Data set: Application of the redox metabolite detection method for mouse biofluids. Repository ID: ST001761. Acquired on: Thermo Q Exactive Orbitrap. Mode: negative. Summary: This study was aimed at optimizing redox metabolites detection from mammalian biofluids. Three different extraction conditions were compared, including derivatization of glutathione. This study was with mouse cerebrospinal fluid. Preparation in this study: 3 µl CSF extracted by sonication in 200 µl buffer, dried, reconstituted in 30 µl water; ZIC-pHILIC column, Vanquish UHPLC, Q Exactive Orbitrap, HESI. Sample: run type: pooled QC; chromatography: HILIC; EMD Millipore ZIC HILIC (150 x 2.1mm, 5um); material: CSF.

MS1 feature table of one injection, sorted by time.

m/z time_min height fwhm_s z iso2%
143.035 19.29 2.4e4 8 - -
89.024 19.31 3.8e5 68 - -
739.262 19.31 8.6e4 47 - -
131.071 19.31 3.2e4 95 - -
940.694 19.31 3.0e4 6 - -
162.967 19.31 2.4e4 6 - -
121.030 19.34 3.3e5 164 - -
110.025 19.34 2.7e5 118 - -
80.965 19.34 1.6e5 247 - -
138.020 19.34 1.3e5 95 - -
100.989 19.34 3.3e4 6 - -
82.975 19.34 2.7e4 9 - -
167.038 19.34 2.7e4 18 - -
111.045 19.34 2.7e4 14 - -
896.709 19.34 2.7e4 12 - -
122.972 19.34 2.6e4 8 - -
159.103 19.34 2.5e4 56 - -
112.999 19.34 2.4e4 20 - -
631.797 19.34 2.3e4 8 - -
144.975 19.36 4.1e5 14 - -
803.407 19.36 3.7e4 12 - -
505.834 19.36 3.7e4 20 - -
904.203 19.36 3.5e4 6 - -
580.313 19.36 3.1e4 6 - -
178.096 19.36 2.4e4 17 - -
115.076 19.39 4.0e5 9 - -
394.965 19.39 3.8e5 3 - -
897.708 19.39 2.5e5 48 - -
873.717 19.39 7.6e4 41 - -
878.214 19.39 6.7e4 42 2 -
306.985 19.39 4.8e4 3 - -
257.981 19.39 4.0e4 4 - -
134.047 19.39 3.7e4 8 - -
295.405 19.39 3.4e4 5 - -
117.056 19.39 3.4e4 21 - -
364.991 19.39 3.4e4 3 - -
232.925 19.39 3.0e4 8 - -
157.051 19.39 2.8e4 29 - -
118.009 19.39 2.3e4 6 - -
135.030 19.41 3.0e5 100 - -
895.373 19.41 1.8e5 42 - -
99.009 19.41 1.0e5 8 - -
686.781 19.41 4.9e4 48 - -
122.972 19.41 3.9e4 9 - -
966.685 19.41 3.0e4 8 - -
187.061 19.41 2.4e4 9 - -
198.990 19.41 2.3e4 6 - -
873.383 19.44 1.9e5 41 - -
789.408 19.44 1.8e5 42 - -
666.282 19.44 8.1e4 45 - -
838.396 19.44 6.7e4 33 - -
874.050 19.44 5.3e4 38 - -
931.195 19.44 5.2e4 44 - -
105.056 19.44 2.3e4 6 - -
453.850 19.46 1.4e5 42 - -
792.746 19.46 5.3e4 39 - -
161.046 19.46 3.8e4 42 - -
220.147 19.46 3.2e4 12 - -
719.099 19.46 2.4e4 15 - -
348.388 19.49 1.5e5 41 - -
944.026 19.49 1.3e5 42 - -
860.386 19.49 6.1e4 38 3 -
142.982 19.49 5.3e4 36 - -
898.711 19.49 4.7e4 20 - -
359.892 19.49 4.7e4 27 - -
951.693 19.49 3.5e4 15 - -
224.083 19.49 3.4e4 5 - -
376.907 19.49 2.7e4 23 - -
126.020 19.49 2.7e4 21 - -
251.165 19.49 2.4e4 3 - -
80.012 19.51 1.6e5 41 - -
122.972 19.51 4.0e4 23 - -
162.953 19.51 3.7e4 6 - -
306.985 19.53 2.4e4 3 - -
394.966 19.54 2.2e5 3 1 -
272.922 19.54 1.8e5 35 - -
767.418 19.54 1.5e5 44 - -
129.019 19.54 1.3e5 26 - -
666.783 19.54 6.1e4 24 - -
416.948 19.54 4.5e4 3 - -
82.975 19.54 4.5e4 11 - -
754.422 19.54 3.9e4 26 - -
240.950 19.54 3.7e4 11 - -
152.989 19.54 2.8e4 9 - -
416.900 19.54 2.4e4 6 - -
372.067 19.54 2.4e4 9 - -
579.812 19.56 2.0e5 17 - -
966.017 19.56 1.1e5 38 - -
99.009 19.56 9.6e4 5 - -
633.297 19.56 8.5e4 40 - -
686.280 19.56 8.3e4 41 - -
102.990 19.56 7.1e4 42 - -
190.955 19.56 7.0e4 32 - -
202.953 19.56 6.4e4 30 - -
979.347 19.56 6.2e4 33 - -
158.989 19.56 4.3e4 23 - -
966.351 19.56 4.2e4 6 - -
931.362 19.56 3.8e4 6 - -
140.984 19.56 3.3e4 17 - -
111.045 19.56 2.9e4 14 - -
131.071 19.56 2.9e4 6 - -
454.352 19.56 2.6e4 6 - -
661.451 19.56 2.6e4 6 - -
228.917 19.56 2.4e4 12 - -
143.035 19.56 2.3e4 6 - -
362.891 19.56 2.3e4 34 - -
508.836 19.58 3.7e4 32 - -
115.076 19.59 3.7e5 8 - -
754.087 19.59 1.5e5 44 - -
368.384 19.59 1.5e5 36 - -
825.732 19.59 1.1e5 48 - -
547.828 19.59 5.1e4 38 - -
790.077 19.59 4.8e4 32 - -
343.897 19.59 4.7e4 30 - -
951.194 19.59 4.0e4 45 - -
220.147 19.59 3.9e4 5 - -
84.991 19.59 3.1e4 26 - -
86.025 19.59 2.8e4 6 - -
651.793 19.59 2.6e4 20 - -
227.948 19.59 2.3e4 12 - -
79.865 19.59 2.3e4 44 - -
96.009 19.59 2.3e4 15 - -
96.988 19.62 3.6e5 23 - -
401.871 19.62 2.4e5 36 1 -
401.370 19.62 1.6e5 33 - -
652.791 19.62 1.4e5 50 - -
277.925 19.62 9.9e4 27 - -
336.901 19.62 9.4e4 27 - -
123.971 19.62 7.9e4 30 - -
163.964 19.62 7.6e4 33 - -
164.964 19.62 7.1e4 30 - -
296.908 19.62 6.9e4 21 - -
253.927 19.62 6.4e4 30 - -
313.918 19.62 6.0e4 28 - -
124.972 19.62 5.1e4 38 - -
633.797 19.62 4.7e4 27 - -
306.985 19.62 4.6e4 3 - -
182.989 19.62 3.9e4 23 - -
257.981 19.62 3.6e4 9 - -
162.954 19.62 3.4e4 15 - -
296.919 19.62 3.3e4 26 - -
548.829 19.62 3.3e4 9 - -
294.921 19.62 2.8e4 11 - -
153.092 19.62 2.7e4 11 - -
134.047 19.62 2.5e4 9 - -
396.961 19.62 2.4e4 4 - -
441.864 19.63 9.0e4 34 - -
230.936 19.64 1.4e5 27 - -
246.942 19.64 1.3e5 32 - -
171.960 19.64 1.1e5 36 - -
190.944 19.64 1.0e5 27 - -
187.955 19.64 9.3e4 29 - -
176.028 19.64 8.2e4 6 - -
507.836 19.64 7.9e4 29 - -
208.954 19.64 6.6e4 32 - -
293.920 19.64 6.5e4 24 - -
845.729 19.64 5.4e4 32 - -
188.948 19.64 5.2e4 17 - -
122.972 19.64 5.2e4 18 - -
228.941 19.64 5.2e4 18 - -
162.967 19.64 5.0e4 23 - -
270.942 19.64 4.8e4 14 - -
93.019 19.64 3.9e4 11 - -
140.984 19.64 3.9e4 6 - -
399.884 19.64 3.7e4 25 - -
400.896 19.64 3.1e4 16 - -
167.961 19.64 2.9e4 29 - -
684.111 19.64 2.5e4 12 - -
468.855 19.64 2.3e4 8 - -
295.907 19.67 1.2e5 29 - -
368.885 19.67 9.2e4 27 - -
898.210 19.67 8.5e4 30 - -
739.763 19.67 6.9e4 32 - -
772.750 19.67 6.7e4 44 - -
314.918 19.67 4.0e4 18 - -
162.966 19.67 3.6e4 26 - -
580.814 19.67 3.1e4 9 - -
310.935 19.67 2.9e4 17 - -
334.917 19.67 2.8e4 5 - -
115.076 19.69 4.2e5 71 - -
685.779 19.69 4.1e5 47 - -
860.052 19.69 2.2e5 39 - -
908.706 19.69 1.9e5 45 - -
100.002 19.69 1.0e5 35 - -
789.742 19.69 8.4e4 26 - -
845.229 19.69 8.0e4 33 - -
560.317 19.69 6.6e4 35 - -
256.927 19.69 5.1e4 30 - -
767.752 19.69 4.3e4 14 - -
826.734 19.69 3.9e4 47 - -
389.878 19.69 3.7e4 9 - -
183.103 19.69 2.7e4 14 - -
914.200 19.69 2.4e4 15 - -
771.748 19.72 3.7e5 47 - -
844.727 19.72 3.1e5 45 - -
950.692 19.72 1.7e5 42 - -
732.095 19.72 1.3e5 47 - -
314.900 19.72 1.1e5 20 - -
758.759 19.72 9.8e4 48 - -
864.723 19.72 9.1e4 51 - -
772.249 19.72 8.4e4 45 - -
719.266 19.72 8.1e4 20 - -
526.828 19.72 7.8e4 35 - -
931.697 19.72 7.8e4 48 - -
480.853 19.72 7.6e4 35 - -
613.301 19.72 7.5e4 27 - -
931.027 19.72 5.5e4 29 - -
442.865 19.72 4.9e4 33 - -
162.953 19.72 4.4e4 18 - -
91.639 19.72 3.3e4 51 - -
154.947 19.72 3.2e4 20 - -
335.398 19.72 3.2e4 3 - -
133.066 19.72 3.2e4 44 - -
91.638 19.72 2.7e4 48 - -
394.965 19.74 9.1e4 5 - -
738.760 19.74 3.6e5 48 - -
696.773 19.74 8.0e4 13 - -
204.971 19.74 6.7e4 35 - -
825.063 19.74 6.4e4 44 3 -
838.730 19.74 5.9e4 17 - -
909.038 19.74 5.9e4 27 - -
228.920 19.74 5.8e4 26 - -
96.977 19.74 5.6e4 109 - -
898.711 19.74 3.9e4 15 - -
896.041 19.74 3.9e4 39 - -
984.178 19.74 3.5e4 12 - -
683.443 19.76 1.1e5 23 - -
877.712 19.77 2.7e5 45 - -
802.739 19.77 1.8e5 42 - -
983.677 19.77 1.1e5 47 - -
970.688 19.77 8.5e4 50 - -
719.767 19.77 7.9e4 48 - -
101.989 19.77 7.9e4 38 - -
895.707 19.77 7.9e4 15 - -
134.973 19.77 5.1e4 41 - -
237.932 19.77 5.0e4 18 - -
145.984 19.77 4.8e4 35 - -
940.693 19.77 3.4e4 12 - -
904.203 19.77 3.2e4 8 - -
791.744 19.79 3.8e5 47 - -
838.062 19.79 1.7e5 44 - -
484.851 19.79 7.5e4 36 - -
803.073 19.79 7.2e4 44 - -
228.944 19.79 6.5e4 26 - -
792.246 19.79 6.5e4 50 - -
614.803 19.79 4.1e4 35 - -
560.818 19.79 4.1e4 8 - -
754.422 19.79 4.0e4 11 - -
909.371 19.79 3.8e4 9 - -
269.928 19.79 3.3e4 24 - -
223.134 19.79 2.5e4 19 - -
825.230 19.82 8.1e4 50 - -
803.408 19.82 4.7e4 27 - -
767.752 19.82 4.4e4 9 - -
112.040 19.82 3.1e4 8 - -
732.429 19.82 3.1e4 12 - -
212.002 19.82 3.0e4 75 - -
182.010 19.82 2.9e4 17 - -
944.361 19.82 2.9e4 6 - -
117.056 19.82 2.6e4 15 - -
265.148 19.84 3.0e4 4 - -
295.405 19.84 2.9e4 21 - -
187.061 19.84 2.7e4 6 - -
154.947 19.84 2.5e4 6 - -
200.957 19.87 7.3e4 91 - -
82.975 19.87 3.2e4 8 - -
150.002 19.87 2.8e4 8 - -
94.993 19.89 3.5e5 36 - -
894.703 19.89 4.4e4 17 - -
158.989 19.89 3.0e4 8 - -
234.158 19.89 2.9e4 10 - -
333.899 19.89 2.9e4 17 - -
944.694 19.89 2.8e4 14 - -
843.727 19.92 2.9e4 9 - -
266.929 19.94 9.5e4 78 - -
931.362 19.94 3.2e4 6 - -
178.095 19.94 2.4e4 30 - -
167.038 19.94 2.4e4 11 - -
629.787 19.96 2.9e4 9 - -
609.790 19.96 2.7e4 23 - -
768.739 19.97 3.2e4 8 - -
682.770 19.97 3.2e4 15 - -
800.732 19.97 3.1e4 14 - -
598.810 19.97 2.9e4 8 - -
808.063 19.97 2.5e4 9 - -
724.089 19.97 2.5e4 6 - -
221.182 19.99 3.6e4 6 - -
938.679 19.99 3.4e4 11 - -
503.823 19.99 3.3e4 16 - -
576.803 19.99 3.2e4 10 - -
788.738 19.99 2.9e4 11 - -
505.834 19.99 2.7e4 9 - -
168.012 19.99 2.5e4 23 - -
843.386 19.99 2.3e4 11 - -
344.877 20.02 5.7e4 15 - -
450.842 20.02 3.9e4 16 - -
735.752 20.02 3.5e4 6 - -
240.950 20.02 2.7e4 14 - -
958.679 20.02 2.6e4 12 - -
852.715 20.04 7.3e4 9 - -
640.782 20.04 7.3e4 11 - -
673.770 20.04 7.2e4 12 - -
693.766 20.04 6.2e4 11 - -
779.735 20.04 6.1e4 12 - -
832.716 20.04 5.8e4 11 - -
746.748 20.04 5.3e4 12 - -
799.731 20.04 4.8e4 14 - -
515.831 20.04 4.0e4 4 - -
905.695 20.04 3.9e4 8 - -
523.820 20.04 3.7e4 15 - -
93.019 20.04 3.5e4 6 - -
715.756 20.04 3.1e4 6 - -
841.717 20.04 3.1e4 11 - -
199.134 20.04 2.8e4 17 - -
409.868 20.04 2.6e4 11 - -
246.930 20.04 2.5e4 26 - -
620.786 20.07 7.4e4 10 - -
726.751 20.07 5.7e4 14 - -
556.807 20.07 4.6e4 6 - -
885.700 20.07 4.6e4 14 1 -
470.838 20.07 3.4e4 4 - -
461.838 20.07 3.1e4 8 - -
587.798 20.07 3.0e4 6 - -
356.885 20.07 2.6e4 11 - -
500.815 20.07 2.6e4 11 - -
409.357 20.07 2.3e4 8 - -
133.066 20.07 2.3e4 12 - -
567.802 20.09 4.3e4 12 - -
394.868 20.09 2.4e4 9 - -
617.777 20.09 2.3e4 8 - -
408.855 20.09 2.0e5 9 - -
355.873 20.09 1.3e5 12 - -
840.705 20.09 1.1e5 12 - -
375.869 20.09 1.1e5 12 - -
734.738 20.09 7.4e4 14 - -
291.895 20.09 5.6e4 12 - -
946.670 20.09 5.1e4 12 - -
595.786 20.09 3.0e4 5 - -
575.789 20.09 2.8e4 5 - -
303.903 20.09 2.7e4 5 - -
108.046 20.09 2.4e4 12 - -
364.874 20.11 7.0e4 12 - -
434.843 20.11 4.2e4 17 - -
394.965 20.12 3.3e5 5 1 7
628.773 20.12 1.3e5 12 - -
562.800 20.12 9.7e4 12 - -
135.971 20.12 9.3e4 48 - -
397.860 20.12 7.4e4 16 - -
306.985 20.12 3.4e4 6 - -
701.752 20.12 2.7e4 8 - -
364.991 20.12 2.5e4 5 - -
257.981 20.12 2.4e4 6 - -
681.756 20.12 2.3e4 9 - -
522.806 20.14 1.2e5 12 - -
311.891 20.14 4.5e4 24 - -
372.861 20.14 3.9e4 11 - -
668.765 20.14 3.6e4 11 - -
648.769 20.14 3.3e4 9 - -
564.794 20.14 2.9e4 11 - -
531.806 20.14 2.7e4 8 - -
154.087 20.14 2.4e4 26 - -
212.002 20.14 2.4e4 29 - -
416.842 20.17 3.0e5 12 1 6
456.835 20.17 1.4e5 14 - -
93.019 20.17 3.9e4 9 - -
656.755 20.17 3.3e4 3 - -
394.851 20.17 3.1e4 14 - -
310.878 20.19 3.0e5 18 - -
350.870 20.19 2.3e5 17 1 12
363.860 20.19 5.9e4 5 1 -
578.774 20.19 4.5e4 13 - -
856.679 20.19 4.1e4 9 - -
750.713 20.19 2.9e4 11 - -
360.851 20.19 2.8e4 5 - -
516.788 20.19 2.7e4 6 - -
312.876 20.19 2.7e4 13 - -
494.831 20.19 2.7e4 9 - -
405.846 20.21 3.3e4 9 - -
644.746 20.22 5.4e4 8 - -
234.945 20.22 4.4e4 6 - -
424.829 20.22 4.3e4 11 - -
410.825 20.22 3.2e4 23 - -
134.047 20.22 3.0e4 18 - -
383.856 20.22 2.9e4 3 - -
380.848 20.22 2.5e4 5 - -
432.816 20.24 1.2e5 17 1 -
538.780 20.24 6.0e4 15 - -
322.896 20.24 3.3e4 15 - -
246.904 20.24 3.2e4 22 - -
388.868 20.24 2.6e4 15 - -
472.809 20.26 7.8e4 14 1 21
94.993 20.29 4.2e5 20 - -
244.906 20.29 3.9e5 27 - -
366.844 20.29 1.4e5 23 - -
404.841 20.29 2.5e4 12 - -
450.817 20.29 2.4e4 12 - -
278.881 20.29 2.4e4 23 - -
227.071 20.29 2.4e4 5 - -
554.755 20.31 3.5e4 15 - -
660.721 20.31 2.4e4 11 - -
